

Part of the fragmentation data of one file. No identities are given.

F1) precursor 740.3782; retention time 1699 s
>30%: 740.378.

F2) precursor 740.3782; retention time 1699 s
>30%: 740.376, 319.182, 393.176. 5-30%: 197.109, 122.091, 210.094, 495.256, 494.243, 265.162, 276.130.

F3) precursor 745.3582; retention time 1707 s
>30%: 745.359.

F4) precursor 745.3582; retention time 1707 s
>30%: 319.179, 320.177. 5-30%: 158.097, 450.109, 208.116, 291.155, 238.132, 170.094, 699.347, 445.219.

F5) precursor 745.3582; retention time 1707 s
>30%: 319.183. 5-30%: 297.110, 411.180, 210.106, 309.147, 251.160, 347.186, 212.119, 265.163, 277.124.

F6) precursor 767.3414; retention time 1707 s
>30%: 767.341.

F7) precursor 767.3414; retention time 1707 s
>30%: 341.157. 5-30%: 342.160, 412.224, 343.174, 732.354, 369.120, 508.732, 549.225, 187.117, 592.437.

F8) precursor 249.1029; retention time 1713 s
>30%: 102.128. 5-30%: 103.131.

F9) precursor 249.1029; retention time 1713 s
>30%: 234.070, 249.099, 152.966, 237.071, 206.085. 5-30%: 205.081, 117.952, 165.065, 235.066, 173.134.

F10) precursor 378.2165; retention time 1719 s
>30%: 378.216.

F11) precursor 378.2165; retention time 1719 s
>30%: 323.177, 378.216, 324.179, 235.125. 5-30%: 263.148, 232.105, 236.130, 249.132, 237.133, 276.162.

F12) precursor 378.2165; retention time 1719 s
>30%: 323.172, 333.149. 5-30%: 224.105, 238.083, 298.967, 183.092, 227.082, 264.157, 187.120, 266.112.

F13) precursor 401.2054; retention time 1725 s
>30%: 401.206, 397.211. 5-30%: 398.216.

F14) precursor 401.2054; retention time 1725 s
>30%: 120.079, 115.054, 277.126, 143.071, 245.102, 132.085, 212.108, 197.091, 172.071, 230.104.

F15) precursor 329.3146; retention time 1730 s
>30%: 329.315.

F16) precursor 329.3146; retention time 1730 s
>30%: 268.263. 5-30%: 107.064, 194.097, 299.112, 258.973, 269.261, 273.106, 242.850, 197.009, 210.980.

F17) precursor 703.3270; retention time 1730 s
>30%: 703.326.

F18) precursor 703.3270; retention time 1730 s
>30%: 703.324. 5-30%: 109.062, 317.908, 199.080, 393.182, 188.065, 127.072, 307.183, 587.282, 588.139.

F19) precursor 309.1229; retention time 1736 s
>30%: 309.123.

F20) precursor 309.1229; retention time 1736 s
>30%: 144.082, 140.106, 249.097, 167.057. 5-30%: 223.130, 264.117, 177.105, 143.066, 239.112, 145.084.

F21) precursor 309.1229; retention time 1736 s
>30%: 249.101, 167.059. 5-30%: 250.109, 277.094, 234.076, 221.107, 278.096, 168.066, 206.084, 236.080.

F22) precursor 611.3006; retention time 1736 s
>30%: 611.299.

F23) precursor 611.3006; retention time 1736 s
>30%: 171.114, 370.211, 381.194, 373.147, 371.207, 423.158, 268.182, 294.118, 301.157, 553.281.

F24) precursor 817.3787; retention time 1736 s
>30%: 817.377.

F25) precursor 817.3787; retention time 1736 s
>30%: 407.196, 676.065. 5-30%: 155.069, 433.276, 675.801, 492.191, 437.157, 381.185, 278.091, 251.148.

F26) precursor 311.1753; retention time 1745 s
>30%: 311.175.

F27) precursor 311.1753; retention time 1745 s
>30%: 144.079, 140.107. 5-30%: 170.081, 273.152, 167.070, 237.134, 141.108, 264.124, 229.915, 156.077.

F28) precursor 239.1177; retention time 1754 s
>30%: 102.128. 5-30%: 103.131.

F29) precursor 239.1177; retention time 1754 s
>30%: 102.129, 206.086, 169.076, 170.072, 211.080, 221.110, 239.116. 5-30%: 100.114, 156.010, 207.081.

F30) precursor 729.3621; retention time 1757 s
>30%: 729.362.

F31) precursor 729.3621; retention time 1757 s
>30%: 132.092, 266.173, 317.130, 335.175, 419.190, 361.171, 110.978, 492.218, 265.165, 108.083.

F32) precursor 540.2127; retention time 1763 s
>30%: 540.212.

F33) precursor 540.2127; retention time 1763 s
>30%: 238.818, 208.105, 220.106, 192.076, 236.096, 305.091, 275.107, 309.141, 130.059, 161.070.

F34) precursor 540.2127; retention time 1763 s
>30%: 448.257, 174.076, 265.096, 260.136, 182.088, 217.089, 267.120, 336.149, 160.030, 435.184.

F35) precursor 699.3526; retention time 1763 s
>30%: 699.352.

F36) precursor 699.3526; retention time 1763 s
>30%: 347.172, 681.342, 348.173, 682.348, 220.106. 5-30%: 319.178, 337.192, 122.096, 279.159, 249.136.

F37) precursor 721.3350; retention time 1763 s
>30%: 721.334.

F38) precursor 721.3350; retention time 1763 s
>30%: 703.323, 721.340, 249.072, 264.076, 704.334. 5-30%: 281.925, 133.145, 135.040, 182.058, 173.108.

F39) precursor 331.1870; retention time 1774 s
>30%: 331.187.

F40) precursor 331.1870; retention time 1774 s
>30%: 145.069, 183.082, 209.026, 167.049, 205.086, 195.073, 227.096. 5-30%: 107.072, 131.158, 197.097.

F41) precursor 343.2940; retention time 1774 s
>30%: 102.128. 5-30%: 271.262, 103.131.

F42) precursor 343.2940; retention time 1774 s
>30%: 240.235, 308.988, 297.998, 308.023, 244.076, 175.149, 275.068, 309.347. 5-30%: 209.985, 131.092.

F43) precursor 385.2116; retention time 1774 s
>30%: 385.211.

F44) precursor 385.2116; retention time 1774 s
>30%: 229.112, 237.136, 323.175, 345.197, 109.049, 122.096, 122.949, 292.135, 307.362, 173.104.

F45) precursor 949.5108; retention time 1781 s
>30%: 949.512.

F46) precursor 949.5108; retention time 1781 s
>30%: 949.507, 787.459, 788.455, 633.384, 143.066. 5-30%: 917.301, 643.275, 780.401, 789.448, 561.221.

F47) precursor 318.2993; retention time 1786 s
>30%: 318.300.

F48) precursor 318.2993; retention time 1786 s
>30%: 109.102, 103.124, 244.133, 238.146, 277.090, 170.097, 122.061. 5-30%: 220.009, 147.065, 270.273.

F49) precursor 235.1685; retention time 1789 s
>30%: 102.128. 5-30%: 103.131.

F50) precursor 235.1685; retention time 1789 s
>30%: 219.138, 171.047, 235.167, 111.085, 159.070. 5-30%: 220.122, 179.104, 157.066.

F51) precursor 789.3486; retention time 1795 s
>30%: 789.348.

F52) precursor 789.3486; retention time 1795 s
>30%: 363.170. 5-30%: 364.170, 411.192, 277.132, 329.119, 409.176, 405.168, 303.158, 293.126, 392.176.

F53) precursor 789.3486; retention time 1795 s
>30%: 363.168, 364.177. 5-30%: 381.175, 407.192, 320.113, 412.177, 308.173, 322.121, 192.099, 379.158.

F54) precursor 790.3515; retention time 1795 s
>30%: 363.172, 364.173, 790.343, 365.170, 148.099. 5-30%: 280.109, 348.130, 348.182, 381.175, 277.125.

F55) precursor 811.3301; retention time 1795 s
>30%: 811.330.

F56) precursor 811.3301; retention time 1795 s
>30%: 385.151, 386.152. 5-30%: 265.088, 539.874, 593.253, 306.140, 568.277, 635.415, 387.157, 409.186.

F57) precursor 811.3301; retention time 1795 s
>30%: 245.122, 386.154, 158.100, 253.154, 387.151, 449.162, 256.141, 310.146, 480.208, 364.285.

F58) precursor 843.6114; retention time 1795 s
>30%: 843.612.

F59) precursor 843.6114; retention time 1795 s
>30%: 843.607, 587.385, 468.683, 222.124, 237.145, 670.341, 406.365, 278.149, 150.129, 319.181.

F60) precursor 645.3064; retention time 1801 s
>30%: 645.306.

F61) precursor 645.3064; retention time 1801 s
>30%: 395.195. 5-30%: 396.194, 294.143, 279.106, 114.053, 200.101, 363.160, 281.128, 276.134, 261.111.

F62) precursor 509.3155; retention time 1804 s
>30%: 509.315.

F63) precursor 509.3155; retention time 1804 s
>30%: 319.173, 109.091, 320.183, 169.068, 237.123, 492.166. 5-30%: 211.987, 248.141, 377.119, 232.917.

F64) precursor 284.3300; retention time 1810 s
>30%: 102.128. 5-30%: 271.262, 103.131.

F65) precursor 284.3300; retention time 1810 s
>30%: 284.330. 5-30%: 271.067, 217.071, 224.964, 242.072, 272.090, 231.091, 119.086, 196.138, 145.119.

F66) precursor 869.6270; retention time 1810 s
>30%: 869.627.

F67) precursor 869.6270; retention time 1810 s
>30%: 237.135, 158.096, 235.122, 251.147, 869.633, 587.319, 198.083, 812.573, 224.127, 605.445.

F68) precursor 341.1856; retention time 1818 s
>30%: 102.128. 5-30%: 271.262, 301.140, 103.131. <5%: 149.023.

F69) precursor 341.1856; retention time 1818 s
>30%: 170.056, 252.134, 198.084, 160.077, 105.029, 202.083, 172.071, 308.072. 5-30%: 272.996, 229.037.

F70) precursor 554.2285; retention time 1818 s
>30%: 158.057, 460.172, 158.093, 311.114, 253.105, 381.172, 510.245, 321.116, 376.147, 396.221.

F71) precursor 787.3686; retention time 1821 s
>30%: 787.369.

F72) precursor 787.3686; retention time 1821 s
>30%: 363.169, 364.174, 266.116, 260.112, 428.172, 759.383, 239.153, 308.124, 467.216, 331.146.

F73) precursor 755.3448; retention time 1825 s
>30%: 755.343.

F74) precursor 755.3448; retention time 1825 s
>30%: 618.365, 363.166, 124.111, 409.171, 723.307, 140.068, 250.119. 5-30%: 724.342, 141.050, 332.138.

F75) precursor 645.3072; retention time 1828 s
>30%: 645.308.

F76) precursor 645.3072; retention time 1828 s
>30%: 395.195, 396.197, 213.136, 363.165. 5-30%: 232.085, 204.097, 124.109, 158.097, 308.147, 289.135.

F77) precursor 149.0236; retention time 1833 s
>30%: 149.023.

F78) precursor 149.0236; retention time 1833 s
>30%: 149.021, 121.029. 5-30%: 122.028.

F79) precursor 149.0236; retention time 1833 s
>30%: 121.027, 149.023, 121.965, 122.031. 5-30%: 122.063.

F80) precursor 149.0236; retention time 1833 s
>30%: 149.026. 5-30%: 103.954, 122.968, 122.034, 103.977. <5%: 121.973.

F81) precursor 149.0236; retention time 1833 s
>30%: 121.027, 121.966, 149.021, 123.965. 5-30%: 122.067, 122.028.

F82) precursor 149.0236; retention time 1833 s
>30%: 149.023. 5-30%: 121.028, 123.963, 106.062. <5%: 104.050.

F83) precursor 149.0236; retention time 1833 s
>30%: 149.025, 121.028, 122.035. 5-30%: 121.168.

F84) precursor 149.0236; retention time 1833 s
>30%: 121.029, 149.027. 5-30%: 111.970, 147.057.

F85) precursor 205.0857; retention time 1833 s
>30%: 205.086.

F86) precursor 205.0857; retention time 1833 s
>30%: 149.023, 121.029. <5%: 149.089.

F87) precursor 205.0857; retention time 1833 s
>30%: 149.023, 121.026. 5-30%: 158.009, 148.981, 140.983, 191.006, 189.966. <5%: 141.017, 150.040.

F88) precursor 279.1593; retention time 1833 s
>30%: 279.159.

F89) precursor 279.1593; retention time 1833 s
>30%: 149.022. 5-30%: 121.026, 150.024. <5%: 172.100, 249.132.

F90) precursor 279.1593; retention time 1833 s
>30%: 149.021. 5-30%: 150.026, 114.962, 253.203, 105.066, 143.071. <5%: 265.101, 265.009.

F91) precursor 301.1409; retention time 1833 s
>30%: 301.141.

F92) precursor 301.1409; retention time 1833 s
>30%: 133.110, 301.143, 231.121, 200.961, 207.928, 212.940, 259.940, 110.096. 5-30%: 109.099, 271.076.

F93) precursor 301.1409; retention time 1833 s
>30%: 111.116, 240.228, 225.996, 213.125. 5-30%: 123.119, 198.091, 201.964.

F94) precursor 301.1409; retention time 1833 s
>30%: 240.229, 111.115. 5-30%: 269.767, 164.874, 241.229, 221.066, 109.095, 270.088.

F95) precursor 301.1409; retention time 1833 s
>30%: 211.087, 243.147, 189.045, 257.957.

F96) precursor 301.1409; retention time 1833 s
>30%: 201.415, 240.208, 237.989. 5-30%: 244.343.

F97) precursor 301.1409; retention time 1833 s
>30%: 171.087. 5-30%: 287.631.

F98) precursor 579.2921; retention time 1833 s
>30%: 579.293.

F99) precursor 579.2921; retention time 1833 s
>30%: 237.122, 182.091, 572.305, 247.134, 186.054, 301.142, 335.181, 308.107, 302.149, 287.124.

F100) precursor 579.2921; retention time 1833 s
>30%: 263.123, 377.923, 154.073, 271.119, 477.224, 397.200, 337.692, 570.194, 356.086. 5-30%: 264.130.

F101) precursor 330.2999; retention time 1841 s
>30%: 330.300.

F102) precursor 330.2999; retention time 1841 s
>30%: 167.162, 144.080, 300.288, 276.246, 282.279, 187.016, 253.271, 106.086, 233.065. 5-30%: 167.204.

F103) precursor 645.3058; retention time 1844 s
>30%: 645.306.

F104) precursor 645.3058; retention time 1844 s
>30%: 395.196, 396.199. 5-30%: 250.128, 261.097, 281.126, 248.110, 169.074, 292.132, 146.098, 280.120.

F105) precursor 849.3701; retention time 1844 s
>30%: 849.370.

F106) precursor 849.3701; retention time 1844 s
>30%: 409.171, 378.148, 402.228, 421.169, 381.177, 171.113, 353.145, 295.111, 639.260, 679.886.

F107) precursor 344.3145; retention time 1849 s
>30%: 344.314.

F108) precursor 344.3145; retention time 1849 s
>30%: 264.263, 271.278, 240.987, 115.094, 135.046, 107.088, 284.976, 266.107, 105.065, 181.086.

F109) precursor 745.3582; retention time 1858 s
>30%: 745.359.

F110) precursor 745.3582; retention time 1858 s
>30%: 363.171, 364.172, 365.184, 275.146. 5-30%: 131.070, 428.206, 309.117, 413.174, 309.153, 127.088.

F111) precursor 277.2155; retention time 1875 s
>30%: 277.216.

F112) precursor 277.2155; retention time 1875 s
>30%: 149.023, 250.152. 5-30%: 173.061, 107.086, 232.102, 149.135, 131.082, 133.098, 190.913, 207.035.

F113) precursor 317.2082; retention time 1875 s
>30%: 317.208.

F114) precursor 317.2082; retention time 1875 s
>30%: 120.079, 282.021, 155.063, 266.130, 302.148, 186.912.

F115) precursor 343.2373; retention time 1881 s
>30%: 343.237.

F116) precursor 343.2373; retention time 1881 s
>30%: 153.063. 5-30%: 109.099, 154.069, 125.070, 135.114, 151.056, 191.186, 136.040. <5%: 107.085, 108.102.

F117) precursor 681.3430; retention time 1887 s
>30%: 681.342.

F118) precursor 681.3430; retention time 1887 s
>30%: 347.178, 681.334, 171.095. 5-30%: 570.236, 280.265, 214.930, 275.145, 347.105, 606.171, 207.020.
